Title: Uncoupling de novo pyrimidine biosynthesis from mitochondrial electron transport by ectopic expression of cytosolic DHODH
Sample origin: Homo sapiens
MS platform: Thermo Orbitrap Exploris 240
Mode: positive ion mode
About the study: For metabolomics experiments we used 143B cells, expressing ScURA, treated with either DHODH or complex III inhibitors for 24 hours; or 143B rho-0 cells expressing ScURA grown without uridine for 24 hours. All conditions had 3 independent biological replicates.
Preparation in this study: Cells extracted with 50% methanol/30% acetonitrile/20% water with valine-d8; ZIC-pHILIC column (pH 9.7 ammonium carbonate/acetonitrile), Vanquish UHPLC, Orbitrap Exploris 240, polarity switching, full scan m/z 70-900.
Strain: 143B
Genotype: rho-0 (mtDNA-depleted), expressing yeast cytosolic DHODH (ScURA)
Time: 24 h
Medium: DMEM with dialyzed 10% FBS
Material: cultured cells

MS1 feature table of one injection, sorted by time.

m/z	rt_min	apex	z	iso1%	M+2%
193.998	16.09	1.1e6	-	-	-
396.899	16.09	9.3e5	-	-	-
100.039	16.12	1.2e5	-	-	-
212.089	16.12	1.0e5	-	-	-
764.802	16.12	6.9e4	-	-	-
306.264	16.22	7.7e4	-	-	-
314.269	16.22	6.8e4	-	-	-
572.863	16.23	5.5e5	-	-	-
748.829	16.23	2.2e5	-	-	-
84.044	16.25	7.6e4	-	-	-
297.243	16.25	6.4e4	-	-	-
193.998	16.26	1.1e6	-	-	-
212.098	16.26	2.8e5	-	-	-
235.966	16.26	2.6e5	-	-	-
158.961	16.26	1.5e5	-	-	-
596.821	16.26	6.3e4	-	-	-
106.086	16.28	7.4e4	-	-	-
176.966	16.28	6.8e4	-	-	-
191.111	16.36	6.0e4	-	-	-
176.966	16.37	6.5e4	-	-	-
212.099	16.39	2.7e5	-	-	-
193.998	16.45	1.1e6	-	-	-
550.881	16.45	9.1e5	-	-	-
178.975	16.45	1.2e5	-	-	-
396.887	16.47	1.4e5	-	-	-
257.978	16.48	2.1e5	-	-	-
212.089	16.48	1.2e5	-	-	-
528.899	16.50	7.1e5	-	-	-
302.976	16.50	8.6e4	-	-	-
726.846	16.51	2.5e5	-	-	-
259.966	16.53	1.1e5	-	-	-
296.971	16.53	6.2e4	-	-	-
257.153	16.56	1.4e5	-	-	-
252.144	16.56	7.1e4	-	-	-
414.863	16.56	6.2e4	-	-	-
212.089	16.58	1.1e5	-	-	-
299.258	16.59	1.1e5	1	23	-
572.851	16.59	9.2e4	-	-	-
157.988	16.59	9.1e4	-	-	-
314.217	16.61	6.2e4	-	-	-
286.213	16.62	8.5e4	-	-	-
550.869	16.64	1.2e5	-	-	-
574.839	16.64	9.9e4	-	-	-
289.237	16.64	6.7e4	-	-	-
308.091	16.66	7.8e4	-	-	-
704.864	16.67	1.9e5	-	-	-
273.955	16.67	1.0e5	-	-	-
255.232	16.67	7.0e4	-	-	-
354.940	16.69	1.1e5	-	-	-
390.882	16.69	8.3e4	-	-	-
408.855	16.70	7.6e4	-	-	-
176.976	16.70	6.2e4	-	-	-
273.918	16.72	7.4e4	-	-	-
584.819	16.72	7.3e4	-	-	-
195.088	16.73	1.9e5	-	-	-
213.095	16.73	1.1e5	-	-	-
212.090	16.73	1.0e5	-	-	-
214.091	16.75	6.7e5	-	-	-
190.107	16.75	5.5e5	-	-	-
398.875	16.75	1.3e5	-	-	-
195.123	16.76	7.4e5	-	-	-
393.920	16.76	1.1e5	-	-	-
280.994	16.78	1.8e5	-	-	-
315.942	16.78	1.3e5	-	-	-
374.905	16.78	9.4e4	-	-	-
409.853	16.78	8.9e4	-	-	-
397.993	16.78	6.8e4	-	-	-
298.186	16.80	8.7e4	-	-	-
222.029	16.80	6.5e4	-	-	-
392.915	16.83	1.1e5	-	-	-
431.909	16.83	8.8e4	-	-	-
290.944	16.83	8.4e4	-	-	-
566.845	16.84	9.7e4	-	-	-
196.080	16.86	1.1e5	-	-	-
240.152	16.86	7.4e4	-	-	-
552.858	16.87	1.1e5	-	-	-
241.216	16.89	9.0e4	-	-	-
268.139	16.89	8.1e4	-	-	-
285.200	16.92	1.3e5	-	-	-
255.945	16.94	1.9e5	-	-	-
239.967	16.95	9.6e4	-	-	-
376.893	16.95	8.9e4	-	-	-
89.060	16.97	8.7e4	-	-	-
606.801	16.97	6.7e4	-	-	-
97.991	16.98	1.6e5	-	-	-
271.227	17.00	2.3e5	-	-	-
212.099	17.00	2.2e5	-	-	-
431.835	17.00	6.2e4	-	-	-
220.935	17.01	1.0e6	-	-	-
239.149	17.01	5.2e5	-	-	-
115.964	17.01	1.1e5	-	-	-
344.228	17.01	1.0e5	-	-	-
275.913	17.01	6.3e4	-	-	-
284.197	17.05	8.0e5	-	-	-
430.837	17.05	9.2e4	-	-	-
416.874	17.05	6.8e4	-	-	-
213.098	17.06	1.0e6	1	11	-
588.827	17.06	8.3e4	-	-	-
171.138	17.06	6.3e4	-	-	-
220.935	17.08	9.8e5	-	-	-
257.948	17.09	1.1e5	-	-	-
412.864	17.09	8.9e4	-	-	-
158.986	17.09	7.1e4	-	-	-
98.071	17.09	7.0e4	-	-	-
388.182	17.09	6.4e4	-	-	-
420.857	17.11	1.1e5	-	-	-
196.126	17.11	7.9e4	-	-	-
256.176	17.12	1.6e5	-	-	-
212.090	17.12	1.1e5	-	-	-
139.018	17.12	8.5e4	-	-	-
123.040	17.14	1.3e5	-	-	-
295.937	17.16	7.2e4	-	-	-
277.927	17.19	1.0e5	-	-	-
220.935	17.22	1.1e6	-	-	-
212.102	17.25	9.0e4	-	-	-
428.276	17.27	1.3e5	-	-	-
212.089	17.27	9.6e4	-	-	-
280.914	17.39	7.3e4	-	-	-
220.935	17.41	1.1e6	-	-	-
396.332	17.42	9.4e4	-	-	-
278.203	17.45	9.2e4	-	-	-
293.222	17.45	7.9e4	-	-	-
161.096	17.48	1.4e5	-	-	-
213.149	17.48	6.6e4	-	-	-
294.866	17.48	6.6e4	-	-	-
220.133	17.50	3.3e5	1	14	-
234.185	17.50	2.1e5	1	17	-
352.306	17.50	1.9e5	-	-	-
308.280	17.50	1.6e5	-	-	-
290.269	17.50	7.2e4	-	-	-
243.207	17.51	8.3e4	-	-	-
259.169	17.51	6.3e4	-	-	-
269.248	17.51	6.2e4	-	-	-
87.092	17.53	1.0e5	-	-	-
335.279	17.53	8.8e4	-	-	-
212.099	17.55	1.8e5	-	-	-
291.253	17.56	1.3e5	-	-	-
199.169	17.59	1.8e5	-	-	-
217.107	17.59	1.0e5	-	-	-
378.285	17.59	6.9e4	-	-	-
327.008	17.61	3.9e5	1	12	99
194.154	17.61	6.7e4	-	-	-
197.129	17.62	1.9e5	-	-	-
304.248	17.62	1.4e5	-	-	-
331.002	17.62	1.3e5	-	-	-
259.190	17.62	8.3e4	-	-	-
374.063	17.62	8.0e4	-	-	-
288.253	17.62	7.0e4	-	-	-
287.222	17.62	6.7e4	-	-	-
361.343	17.62	6.1e4	-	-	-
316.285	17.64	1.3e5	-	-	-
253.191	17.64	1.1e5	-	-	-
227.201	17.65	1.1e5	-	-	-
350.290	17.65	1.0e5	-	-	-
222.149	17.65	7.1e4	-	-	-
229.199	17.65	7.0e4	-	-	-
212.089	17.65	6.3e4	-	-	-
273.254	17.65	6.1e4	-	-	-
104.071	17.67	9.8e5	-	-	-
410.041	17.67	1.5e5	-	-	-
278.212	17.67	8.9e4	-	-	-
298.274	17.67	7.1e4	-	-	-
223.181	17.69	2.0e5	-	-	-
236.201	17.69	1.1e5	-	-	-
156.991	17.70	1.7e5	-	-	-
388.227	17.70	1.6e5	-	-	-
258.891	17.70	1.1e5	-	-	-
280.873	17.70	7.8e4	-	-	-
235.181	17.70	7.6e4	-	-	-
149.023	17.72	2.3e5	-	-	-
238.180	17.72	1.4e5	-	-	-
220.935	17.73	1.1e6	-	-	-
228.196	17.73	3.7e5	-	-	-
324.217	17.73	2.3e5	1	23	-
232.181	17.73	1.2e5	-	-	-
279.159	17.75	7.8e5	1	19	-
275.176	17.75	2.7e5	-	-	-
225.196	17.75	2.6e5	1	15	-
181.134	17.75	1.1e5	-	-	-
209.154	17.75	1.1e5	-	-	-
205.086	17.77	8.8e4	-	-	-
286.238	17.77	6.5e4	-	-	-
258.243	17.80	1.2e5	-	-	-
245.201	17.80	6.9e4	-	-	-
272.258	17.81	2.5e5	1	17	-
254.248	17.81	8.3e4	-	-	-
172.133	17.81	7.3e4	-	-	-
220.935	17.83	1.1e6	-	-	-
371.316	17.83	1.2e5	1	27	-
182.118	17.83	1.0e5	-	-	-
231.186	17.84	1.4e5	-	-	-
171.149	17.86	5.6e5	-	-	-
391.285	17.86	8.3e4	-	-	-
112.087	17.86	7.5e4	-	-	-
60.056	17.87	2.6e5	-	-	-
247.181	17.87	9.7e4	-	-	-
462.845	17.87	9.5e4	-	-	-
220.170	17.87	7.9e4	-	-	-
264.899	17.92	2.7e5	-	-	-
464.374	17.92	6.2e4	-	-	-
100.112	17.94	1.4e5	-	-	-
431.385	17.94	6.5e4	-	-	-
419.316	17.95	1.4e5	1	24	-
680.481	17.98	1.7e5	-	-	-
708.512	18.02	1.2e5	-	-	-
111.092	18.03	1.7e5	-	-	-
383.400	18.03	1.4e5	-	-	-
146.165	18.06	7.1e5	-	-	-
432.023	18.06	9.6e4	-	-	-
338.342	18.08	5.8e5	1	24	-
681.484	18.08	8.5e4	1	28	-
709.516	18.08	6.4e4	-	-	-
340.894	18.10	7.5e4	-	-	-
310.192	18.11	1.7e5	-	-	-
104.071	18.13	9.7e5	-	-	-
663.454	18.13	1.0e5	1	54	-
158.165	18.17	8.8e4	-	-	-
454.005	18.19	6.5e4	-	-	-
286.881	18.21	9.9e4	-	-	-
104.071	18.24	8.8e5	-	-	-
104.071	18.30	8.5e5	-	-	-
172.153	18.33	7.3e4	-	-	-
171.113	18.38	1.2e6	-	-	-
113.107	18.38	3.5e5	-	-	-
72.081	18.38	2.7e5	-	-	-
202.922	18.51	6.8e4	-	-	-
115.123	18.55	3.9e5	-	-	-
128.954	18.62	5.2e5	-	-	-
234.918	18.67	2.0e5	-	-	-
194.085	18.68	6.0e5	-	-	-
171.113	18.71	1.0e6	-	-	-
168.946	18.71	1.3e5	-	-	-
104.071	18.79	8.1e5	-	-	-
88.076	18.81	2.8e5	-	-	-
274.910	18.84	1.2e5	-	-	-
315.301	18.95	3.4e5	-	-	-
128.954	18.98	5.2e5	-	-	-
194.085	18.98	4.8e5	-	-	-
186.912	18.98	7.2e4	-	-	-
316.304	19.00	6.5e4	-	-	-
104.071	19.16	7.0e5	-	-	-
184.181	19.28	1.6e5	-	-	-
250.217	19.28	6.4e4	-	-	-
234.077	19.45	5.1e5	-	-	-
194.085	19.45	4.7e5	-	-	-
143.154	19.47	8.1e4	-	-	-
171.113	19.53	7.6e5	-	-	-
85.076	19.53	4.8e5	-	-	-
98.071	19.53	2.0e5	-	-	-
103.087	19.53	2.0e5	-	-	-
230.248	19.65	7.1e4	-	-	-
194.085	19.74	4.4e5	-	-	-
212.212	19.81	1.5e5	-	-	-
103.087	19.84	1.2e5	-	-	-
85.076	19.87	3.1e5	-	-	-
104.071	19.89	6.4e5	-	-	-
100.074	19.94	7.7e4	-	-	-
85.076	20.05	3.5e5	-	-	-
103.087	20.05	1.7e5	-	-	-
98.071	20.05	1.5e5	-	-	-
101.071	20.05	6.7e4	-	-	-
85.076	20.20	1.0e6	-	-	-
171.113	20.20	7.8e5	-	-	-
128.954	20.20	3.9e5	-	-	-
103.087	20.20	3.8e5	-	-	-
98.071	20.20	3.2e5	-	-	-
101.071	20.20	1.3e5	-	-	-
122.071	20.20	6.2e4	-	-	-
104.071	20.28	6.8e5	-	-	-
234.077	20.29	5.3e5	-	-	-
104.071	20.39	7.2e5	-	-	-
85.076	20.49	7.4e5	-	-	-
103.087	20.49	2.9e5	-	-	-
98.071	20.49	2.7e5	-	-	-
171.113	20.55	8.9e5	-	-	-
104.071	20.55	7.1e5	-	-	-
104.071	20.76	7.6e5	-	-	-
234.077	20.80	5.9e5	-	-	-
194.085	20.83	3.8e5	-	-	-
171.113	20.86	9.4e5	-	-	-
85.076	20.89	3.8e5	-	-	-
103.087	20.89	1.7e5	-	-	-
98.071	20.89	9.4e4	-	-	-
234.077	21.01	6.2e5	-	-	-
104.071	21.02	8.0e5	-	-	-
217.107	21.04	7.4e4	-	-	-
171.113	21.13	1.0e6	-	-	-
239.149	21.17	3.2e5	-	-	-
104.071	21.20	8.3e5	-	-	-
194.085	21.25	4.1e5	-	-	-
85.076	21.33	6.0e5	-	-	-
103.087	21.33	2.5e5	-	-	-
98.071	21.33	1.7e5	-	-	-
70.065	21.36	6.9e4	-	-	-
171.113	21.37	1.1e6	-	-	-
104.071	21.39	9.1e5	-	-	-
234.077	21.39	6.7e5	-	-	-
104.071	21.47	8.7e5	-	-	-
234.077	21.47	6.8e5	-	-	-
171.113	21.54	1.1e6	-	-	-
234.077	21.60	7.1e5	-	-	-
85.076	21.60	4.4e5	-	-	-
103.087	21.60	2.1e5	-	-	-
98.071	21.60	1.3e5	-	-	-
104.071	21.62	9.4e5	-	-	-
104.071	21.71	9.3e5	-	-	-
171.113	21.73	1.2e6	-	-	-
85.076	21.73	4.3e5	-	-	-
130.159	21.73	2.0e5	-	-	-
103.087	21.73	1.7e5	-	-	-
234.077	21.76	7.2e5	-	-	-
234.077	21.81	7.2e5	-	-	-
104.071	21.86	9.6e5	-	-	-
234.077	21.90	7.5e5	-	-	-
372.232	21.90	2.2e5	1	30	-
171.113	21.98	1.2e6	-	-	-
194.085	22.05	4.4e5	-	-	-
85.076	22.13	5.4e5	-	-	-
103.087	22.13	2.6e5	-	-	-
98.071	22.13	2.0e5	-	-	-
101.071	22.13	9.1e4	-	-	-
104.071	22.14	1.0e6	-	-	-
170.096	22.14	6.4e4	-	-	-
234.077	22.16	7.8e5	-	-	-
98.071	22.21	1.9e5	-	-	-
104.071	22.29	1.1e6	-	-	-
234.077	22.29	7.9e5	-	-	-
85.076	22.38	4.5e5	-	-	-
103.087	22.38	2.0e5	-	-	-
98.071	22.38	2.0e5	-	-	-
104.071	22.42	1.1e6	-	-	-
194.085	22.42	4.8e5	-	-	-
234.077	22.45	8.2e5	-	-	-
85.076	22.56	5.9e5	-	-	-
103.087	22.56	3.1e5	-	-	-
98.071	22.56	2.6e5	-	-	-
194.085	22.62	4.7e5	-	-	-
104.071	22.66	1.1e6	-	-	-
234.077	22.75	8.5e5	-	-	-
194.085	22.83	4.8e5	-	-	-
194.085	22.91	4.7e5	-	-	-
104.071	22.94	1.2e6	-	-	-
